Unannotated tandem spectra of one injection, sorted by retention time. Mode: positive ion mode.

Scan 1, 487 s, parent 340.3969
340.3923 [100]
324.2083 [8]
323.1995 [7]
255.1352 [7]
322.8425 [7]
270.0780 [5]
158.9663 [4]
185.8857 [4]

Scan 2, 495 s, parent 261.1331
261.1328 [100]
228.8954 [4]
176.0839 [4]
243.7536 [3]

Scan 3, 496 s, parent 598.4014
598.3973 [100]
596.4221 [9]
595.9228 [8]
587.4111 [6]
133.0865 [5]
595.3746 [3]
221.1391 [2]
184.2312 [2]
425.3446 [2]
89.0600 [2]
421.2381 [2]
333.1923 [2]
268.0564 [2]
435.2394 [2]
532.3764 [2]
298.8634 [2]
587.9337 [2]
209.0865 [2]
523.3036 [2]
183.2285 [2]
314.7476 [2]
385.3803 [2]

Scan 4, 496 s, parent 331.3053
313.2895 [100]
164.1158 [77]
247.9445 [71]
162.9102 [69]
111.0615 [67]
119.0768 [54]
272.8463 [50]
169.1468 [49]
251.2761 [10]

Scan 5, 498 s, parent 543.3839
89.0609 [100]
133.0873 [68]
177.1105 [51]
341.3467 [47]
541.4044 [32]
377.2208 [26]
540.8467 [22]
210.1138 [22]
422.2489 [21]
99.1212 [20]
219.1194 [20]
385.3686 [19]
276.1555 [19]
239.1480 [19]
336.2537 [18]
358.7763 [18]
97.0988 [17]
380.7911 [17]
540.3578 [17]
540.3801 [17]
86.1050 [16]
135.0994 [16]

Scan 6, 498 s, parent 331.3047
331.3026 [100]
313.2886 [52]
109.1055 [29]
146.1110 [29]
95.0146 [27]
138.1242 [26]
308.8921 [20]
162.9081 [19]
173.1042 [19]
327.9080 [19]
282.9031 [19]
295.8719 [18]
190.9196 [18]
329.1929 [17]
284.8105 [16]
314.2981 [16]
135.0792 [14]
284.8271 [14]
309.8736 [7]
288.8537 [6]
89.0130 [5]

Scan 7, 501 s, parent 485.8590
133.0865 [100]
89.0595 [90]
351.7026 [90]
477.3463 [73]
485.8564 [72]
125.1330 [59]
221.1442 [56]
481.2687 [53]
297.3156 [53]
183.2106 [47]
477.8477 [44]
352.2010 [43]
336.2599 [42]
351.2004 [41]
219.1789 [38]
152.0967 [36]
159.0977 [35]
377.2165 [35]
369.8130 [34]
117.0942 [31]
287.1820 [31]
421.2420 [30]

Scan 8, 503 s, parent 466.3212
466.3216 [100]
455.8264 [16]
89.0721 [12]
210.1207 [12]
133.0882 [12]
224.0643 [11]
284.8078 [10]
329.1866 [10]
464.2341 [9]
155.1836 [9]
297.3151 [9]
177.1091 [8]
334.9422 [8]
265.1653 [8]
283.1757 [8]
101.0547 [8]
313.1577 [8]
342.3383 [7]
350.3413 [7]
457.3044 [7]
239.1448 [6]
297.8083 [6]

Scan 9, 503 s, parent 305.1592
305.1604 [100]
162.9043 [11]
281.8979 [10]
298.9029 [8]
284.0146 [8]
261.8859 [7]
180.9214 [6]
285.1541 [6]
256.8897 [6]
263.8834 [6]

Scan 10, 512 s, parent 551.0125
535.4545 [100]
536.9935 [94]
537.5066 [42]
536.4634 [42]
528.0053 [40]
174.0751 [37]
190.9003 [31]
528.9271 [30]
528.5232 [29]
510.0264 [29]
228.9011 [28]
529.4915 [27]
537.0688 [26]
441.4894 [26]
507.0132 [26]
133.9712 [25]
540.5081 [25]
89.0560 [24]
538.0025 [24]
168.9431 [24]
219.1289 [24]
95.0199 [23]

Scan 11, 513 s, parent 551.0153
433.9354 [100]
87.0447 [86]
480.9915 [80]
177.1135 [79]
203.0652 [79]
528.9946 [79]
193.1151 [77]
217.0838 [68]
545.9780 [68]
527.9911 [67]
95.0849 [65]
133.9752 [63]
299.9376 [61]
311.1805 [60]
535.4697 [58]
529.5813 [57]
284.8214 [55]
540.4943 [55]
361.9238 [53]
536.4562 [52]
286.2798 [52]
464.2477 [51]

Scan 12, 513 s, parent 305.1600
305.1565 [100]
281.9012 [10]
245.8891 [8]
192.8745 [7]
244.1205 [6]
171.9758 [6]
181.1310 [6]
117.0675 [6]
185.8886 [5]
264.8839 [4]
269.1470 [4]
279.9054 [4]
234.8727 [4]
263.8858 [3]
246.9341 [3]

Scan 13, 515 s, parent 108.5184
89.5065 [100]
99.5106 [87]
108.5158 [81]
101.0946 [14]

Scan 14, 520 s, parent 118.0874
118.0874 [100]
90.0554 [18]
103.8497 [5]

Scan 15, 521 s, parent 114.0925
114.0923 [100]
95.0568 [4]

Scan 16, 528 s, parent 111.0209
109.0168 [100]
99.0123 [57]

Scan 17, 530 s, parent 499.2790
499.2755 [100]
302.8186 [12]
435.2567 [10]
359.1584 [10]
80.9503 [8]
172.0517 [8]
251.2349 [8]
242.8398 [7]
284.8162 [6]
481.4745 [6]
303.9876 [6]
190.9097 [5]
497.3532 [5]
497.3747 [5]
294.9394 [4]
412.3550 [3]

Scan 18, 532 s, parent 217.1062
217.1064 [100]
133.9311 [10]

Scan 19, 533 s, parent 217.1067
217.1085 [100]
199.0877 [16]
112.3286 [4]

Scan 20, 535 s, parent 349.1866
349.1860 [100]
184.8895 [23]
190.1776 [20]
310.8341 [10]

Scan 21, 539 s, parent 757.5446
757.5469 [100]
228.1995 [17]
371.0962 [14]
755.4988 [10]
309.2686 [9]
754.8500 [8]
99.0812 [8]
195.1258 [8]
194.1681 [8]
698.4616 [8]
222.1550 [8]
542.8766 [8]
257.1371 [8]
175.1490 [8]
360.2477 [7]
99.1191 [7]
558.4216 [7]
745.4380 [7]
117.0962 [7]
557.3770 [7]
670.4505 [6]
465.3111 [6]

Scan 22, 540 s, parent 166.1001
166.0985 [100]
148.0477 [56]
98.0842 [31]
139.0875 [31]

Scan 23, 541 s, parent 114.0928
114.0934 [100]
113.1056 [14]

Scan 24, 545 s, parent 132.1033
111.0214 [100]
115.9665 [74]
112.0283 [57]
97.0115 [50]
120.0224 [42]
116.9723 [36]
86.0954 [23]

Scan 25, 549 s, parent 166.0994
166.0986 [100]
124.0878 [45]

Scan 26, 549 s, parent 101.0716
101.0719 [100]
100.0753 [11]
101.1082 [7]

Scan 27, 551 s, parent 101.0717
101.0711 [100]
92.5032 [17]

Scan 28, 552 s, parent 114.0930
114.0912 [100]
113.0691 [15]
114.0554 [14]
113.1074 [8]

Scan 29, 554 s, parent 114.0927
114.0905 [100]
113.0799 [23]
114.0414 [17]
114.5220 [10]

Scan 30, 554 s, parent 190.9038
190.9047 [100]
141.0642 [58]
107.9666 [56]
134.0772 [53]
174.0719 [48]
169.9465 [37]
165.0673 [22]

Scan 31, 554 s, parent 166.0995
166.0991 [100]
124.0865 [28]

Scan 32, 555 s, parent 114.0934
114.0915 [100]
113.1046 [22]
114.0730 [21]
113.0934 [19]
113.1349 [13]

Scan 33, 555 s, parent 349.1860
349.1826 [100]
113.0983 [16]
162.9091 [14]
347.2287 [8]

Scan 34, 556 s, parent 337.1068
274.9246 [100]
335.1757 [94]
139.9883 [67]
335.2902 [56]
167.9256 [53]
206.9658 [48]
280.0515 [33]
335.1097 [8]

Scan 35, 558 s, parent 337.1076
337.1052 [100]
335.1685 [28]
173.1519 [16]
190.9003 [16]
303.1541 [15]
297.1013 [13]
260.8641 [12]
319.2845 [12]
158.9652 [11]
321.1066 [10]
321.1665 [9]
318.9919 [9]
167.9228 [8]

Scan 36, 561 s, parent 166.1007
166.0997 [100]
124.0883 [14]
149.0892 [9]
110.0848 [8]
148.0800 [7]

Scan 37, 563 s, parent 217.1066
217.1041 [100]
149.1047 [4]

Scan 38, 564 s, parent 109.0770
109.0772 [100]

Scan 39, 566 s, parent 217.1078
217.1073 [100]
82.9425 [17]
176.1269 [15]
80.9461 [14]
158.9660 [13]
151.9422 [7]

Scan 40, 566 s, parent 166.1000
166.0964 [100]
126.1003 [12]
148.1054 [12]

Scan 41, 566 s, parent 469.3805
469.3787 [100]
292.8677 [14]
467.5289 [12]
82.9426 [10]
258.9739 [10]
305.2451 [9]
289.1691 [9]
344.8187 [9]
384.0859 [9]
420.7909 [9]
444.7071 [9]
220.0811 [8]
162.9045 [8]
254.2793 [8]
185.8924 [8]
467.3548 [7]
354.9771 [7]
453.3807 [7]
399.2273 [7]
284.8109 [5]

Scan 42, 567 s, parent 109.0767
109.0760 [100]

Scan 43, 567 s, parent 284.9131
261.8947 [100]
215.8901 [71]
279.9050 [63]
215.1877 [44]
210.8814 [42]
248.9608 [38]
238.8741 [34]
246.9227 [32]
281.9341 [32]
262.8923 [29]
116.9692 [28]
212.1003 [27]
235.9003 [27]
230.8610 [26]
251.9082 [22]
267.1950 [20]
223.8854 [19]
252.0428 [14]

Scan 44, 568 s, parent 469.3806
469.3814 [100]
169.0006 [22]
218.0715 [15]
299.1328 [14]
287.1738 [13]
467.3864 [13]
350.9822 [13]
424.9663 [7]
467.8220 [5]
388.8857 [4]
462.0290 [2]

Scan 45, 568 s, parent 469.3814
469.3769 [100]
304.8264 [15]
162.0140 [14]
448.9972 [11]
359.7698 [10]
298.8660 [9]
275.1922 [9]
188.9085 [8]

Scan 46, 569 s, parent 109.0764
109.0765 [100]
93.0428 [21]

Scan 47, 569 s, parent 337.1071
337.1065 [100]
201.0771 [25]
140.9734 [24]
109.0388 [23]
263.0875 [23]
125.0209 [19]
296.2308 [17]
119.0864 [16]
335.1856 [12]

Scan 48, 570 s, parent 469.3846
287.1700 [100]
279.1777 [53]
302.8229 [44]
135.0087 [40]
158.9693 [34]
304.9743 [31]
332.9830 [26]
467.4135 [26]
467.2371 [21]
285.8193 [11]

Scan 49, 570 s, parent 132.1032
132.1024 [100]
86.0972 [37]

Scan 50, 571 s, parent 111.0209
110.0723 [100]
111.0892 [55]
110.9585 [17]
111.0564 [9]

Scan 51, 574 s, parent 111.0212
110.0726 [100]
111.0922 [54]
111.0730 [14]

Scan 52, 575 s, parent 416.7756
80.9474 [100]
415.2608 [60]
294.9443 [42]
249.1039 [42]
222.9736 [40]
82.9462 [39]
371.2406 [39]
284.8237 [39]
390.9743 [38]
357.9950 [36]
247.1185 [34]
123.1212 [33]
258.8945 [32]
193.0457 [25]
206.8900 [14]

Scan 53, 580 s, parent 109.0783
109.0767 [100]
100.2958 [5]

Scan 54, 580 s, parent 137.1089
136.0826 [100]
137.0836 [49]
137.1109 [39]

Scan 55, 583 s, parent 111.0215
99.5101 [100]
108.5191 [33]

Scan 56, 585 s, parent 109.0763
109.0756 [100]
108.0795 [23]

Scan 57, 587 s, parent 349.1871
349.1823 [100]
184.0726 [13]
87.0456 [11]
333.2070 [10]
168.1682 [9]
244.8641 [8]
269.0690 [7]
333.2985 [5]
347.2272 [5]
268.0637 [5]

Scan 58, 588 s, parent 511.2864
142.9387 [100]
511.2821 [88]
160.9500 [46]
206.9451 [31]
388.0921 [26]
324.1713 [26]
342.8573 [24]
199.9615 [21]
218.9275 [21]
216.9273 [20]
243.2101 [19]
359.1801 [19]
441.0837 [19]
452.1698 [19]
374.8457 [17]
464.7096 [17]
175.9586 [16]
509.2887 [16]
376.0471 [10]
287.0312 [5]

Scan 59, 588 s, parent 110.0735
110.0753 [100]
109.0772 [93]

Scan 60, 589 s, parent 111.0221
110.0705 [100]
111.0923 [97]
111.0676 [29]
111.2473 [6]
111.1754 [5]

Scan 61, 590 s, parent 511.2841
142.9369 [100]
298.8790 [18]
175.9547 [16]
294.9269 [16]
324.9518 [14]
110.0612 [13]
144.9306 [12]
441.9862 [11]
206.8916 [9]

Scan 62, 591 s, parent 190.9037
139.0361 [100]
174.0896 [89]

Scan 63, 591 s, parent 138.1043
121.0373 [100]

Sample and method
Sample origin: Homo sapiens
MS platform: maXis
Study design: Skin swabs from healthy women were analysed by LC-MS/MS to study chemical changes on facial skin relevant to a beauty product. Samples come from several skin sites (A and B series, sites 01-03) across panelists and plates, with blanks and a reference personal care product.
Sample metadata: clinical group: healthy; method: C18 reverse phase, ESI positive, maXis; extract: ethanol-water 1:1; material: facial skin swab
Study: Shiseido skin samples
MassIVE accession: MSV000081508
